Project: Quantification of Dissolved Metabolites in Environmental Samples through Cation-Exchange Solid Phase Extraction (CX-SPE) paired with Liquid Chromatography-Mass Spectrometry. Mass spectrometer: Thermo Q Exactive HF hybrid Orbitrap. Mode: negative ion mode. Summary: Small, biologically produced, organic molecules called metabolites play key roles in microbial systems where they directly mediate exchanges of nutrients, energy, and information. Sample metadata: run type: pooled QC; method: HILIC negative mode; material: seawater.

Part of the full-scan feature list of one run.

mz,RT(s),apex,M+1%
61.996,1084,2.5e5,-
212.018,1084,4.7e4,-
61.036,1085,5.6e4,-
61.017,1087,1.0e5,-
61.002,1091,2.1e5,-
211.278,1091,4.0e4,-
272.019,1097,5.3e4,-
197.083,1097,4.6e4,-
152.082,1097,4.5e4,-
118.941,1098,3.2e5,-
61.002,1098,2.4e5,-
115.076,1098,1.8e5,-
267.101,1098,4.0e4,-
114.935,1099,8.2e4,-
61.005,1104,3.7e4,-
114.935,1105,8.2e4,-
61.036,1105,4.8e4,-
172.970,1107,9.8e4,-
126.934,1108,6.1e4,-
61.027,1108,5.9e4,-
212.131,1108,4.6e4,-
146.047,1108,4.3e4,-
196.976,1109,1.1e5,-
194.940,1109,4.1e4,-
118.004,1110,5.0e4,-
227.105,1110,4.2e4,-
136.015,1110,4.1e4,-
144.020,1111,4.1e4,-
227.445,1111,3.9e4,-
61.027,1112,6.0e4,-
231.089,1112,3.7e4,-
76.987,1113,9.4e4,-
117.020,1113,7.1e4,-
253.085,1113,3.7e4,-
96.976,1114,3.2e5,-
94.004,1114,1.2e5,-
66.017,1114,4.6e4,-
124.014,1114,4.5e4,-
114.935,1115,7.3e4,-
426.861,1115,4.0e4,-
436.835,1116,5.3e4,-
220.936,1116,3.7e4,-
61.017,1118,1.5e5,-
269.117,1118,4.0e4,-
148.113,1118,3.9e4,-
118.941,1119,3.1e5,9
114.935,1119,8.2e4,-
112.014,1122,4.1e4,-
152.035,1122,3.8e4,-
119.048,1122,3.7e4,-
131.061,1122,3.7e4,-
99.019,1125,2.6e5,-
257.116,1126,4.7e4,-
201.089,1126,4.3e4,-
252.101,1126,4.2e4,-
129.045,1126,4.0e4,-
61.017,1127,8.8e4,-
212.134,1129,4.1e4,-
286.891,1129,3.7e4,-
114.935,1131,6.8e4,-
416.843,1133,4.1e4,-
96.976,1136,3.5e5,-
188.939,1136,3.3e5,-
157.012,1136,4.8e4,-
61.001,1137,2.9e5,-
61.027,1137,4.1e4,-
270.993,1138,5.9e4,-
125.899,1142,5.9e4,-
151.070,1143,4.3e4,-
257.968,1144,4.5e4,-
110.071,1144,4.5e4,-
84.019,1145,1.8e5,-
108.056,1145,1.7e5,-
184.063,1145,1.7e5,-
117.020,1145,1.0e5,-
177.042,1145,8.0e4,-
243.101,1145,7.9e4,-
119.035,1145,7.8e4,-
226.074,1145,7.1e4,-
109.003,1145,4.8e4,-
146.047,1145,4.6e4,-
207.053,1145,4.1e4,-
201.089,1145,3.7e4,-
167.046,1145,3.7e4,-
191.094,1146,1.1e5,-
92.033,1146,9.3e4,-
230.105,1146,7.1e4,-
131.044,1146,6.7e4,-
93.020,1146,4.2e4,-
153.066,1146,4.1e4,-
190.081,1146,4.1e4,-
187.082,1146,4.0e4,-
174.042,1146,3.9e4,-
282.112,1146,3.9e4,-
92.013,1146,3.9e4,-
252.101,1146,3.8e4,-
80.024,1146,3.8e4,-
93.045,1147,5.7e4,-
96.044,1147,4.9e4,-
61.010,1147,4.8e4,-
61.027,1147,4.7e4,-
227.447,1147,4.5e4,-
145.983,1147,3.7e4,-
99.019,1148,3.0e5,-
94.004,1148,1.5e5,-
151.062,1148,1.3e5,-
137.046,1148,1.1e5,-
147.031,1148,1.1e5,-
79.029,1148,1.0e5,-
169.052,1148,9.4e4,-
237.090,1148,7.0e4,-
170.047,1148,6.8e4,-
311.170,1148,6.2e4,-
242.105,1148,6.0e4,-
136.015,1148,5.9e4,-
227.105,1148,4.6e4,-
163.051,1148,4.3e4,-
118.004,1148,4.2e4,-
215.069,1148,4.2e4,-
215.057,1148,4.1e4,-
217.084,1148,3.9e4,-
293.177,1149,7.1e4,-
212.018,1149,4.8e4,-
118.008,1152,9.4e4,-
246.899,1152,4.1e4,-
181.052,1153,4.0e4,-
61.996,1154,2.2e5,-
117.020,1155,7.4e4,-
66.017,1155,3.8e4,-
199.074,1156,7.2e4,-
176.066,1156,4.0e4,-
103.029,1156,3.7e4,-
212.132,1157,5.2e4,-
93.028,1157,3.7e4,-
234.933,1158,3.8e4,-
114.935,1160,7.2e4,-
205.997,1160,4.1e4,-
227.446,1161,3.9e4,-
118.941,1163,3.0e5,-
61.001,1163,2.7e5,-
210.932,1163,4.3e4,-
61.027,1164,4.5e4,-
223.074,1167,4.4e4,-
107.061,1167,3.7e4,-
123.067,1168,4.2e4,-
61.996,1168,2.5e5,-
61.017,1168,1.7e5,-
61.010,1168,4.6e4,-
227.105,1171,5.1e4,-
61.027,1171,5.1e4,-
119.048,1171,4.4e4,-
92.013,1171,4.0e4,-
186.067,1171,4.0e4,-
96.976,1172,3.3e5,-
61.036,1172,5.7e4,-
227.449,1172,4.2e4,-
212.020,1173,3.8e4,-
204.913,1175,8.4e4,-
225.004,1175,5.8e4,-
113.023,1175,4.4e4,-
244.977,1176,5.5e4,-
139.937,1176,4.3e4,-
212.018,1176,4.3e4,-
227.445,1180,3.9e4,-
114.935,1181,7.1e4,-
111.937,1181,4.1e4,-
149.072,1181,3.7e4,-
61.027,1182,5.3e4,-
145.983,1182,4.5e4,-
114.935,1187,7.3e4,-
61.996,1188,2.4e5,-
250.948,1188,4.7e4,-
163.070,1188,4.3e4,-
98.965,1188,3.8e4,-
220.937,1188,3.7e4,-
122.054,1189,6.1e4,-
151.070,1189,4.7e4,-
186.067,1189,4.7e4,-
146.047,1189,3.9e4,-
201.089,1189,3.9e4,-
182.490,1189,3.9e4,-
205.987,1190,4.5e4,-
61.027,1190,4.3e4,-
154.959,1191,8.3e4,-
125.899,1193,6.5e4,-
96.032,1195,3.6e4,-
147.019,1196,8.4e4,-
282.112,1197,4.5e4,-
96.976,1198,3.4e5,-
145.040,1198,3.7e4,-
66.017,1198,3.7e4,-
137.054,1199,8.0e4,-
169.062,1199,3.8e4,-
157.012,1200,4.5e4,-
179.094,1201,4.1e4,-
99.055,1202,8.1e4,-
186.042,1202,4.8e4,-
190.081,1202,4.2e4,-
188.083,1202,4.1e4,-
215.057,1204,4.0e4,-
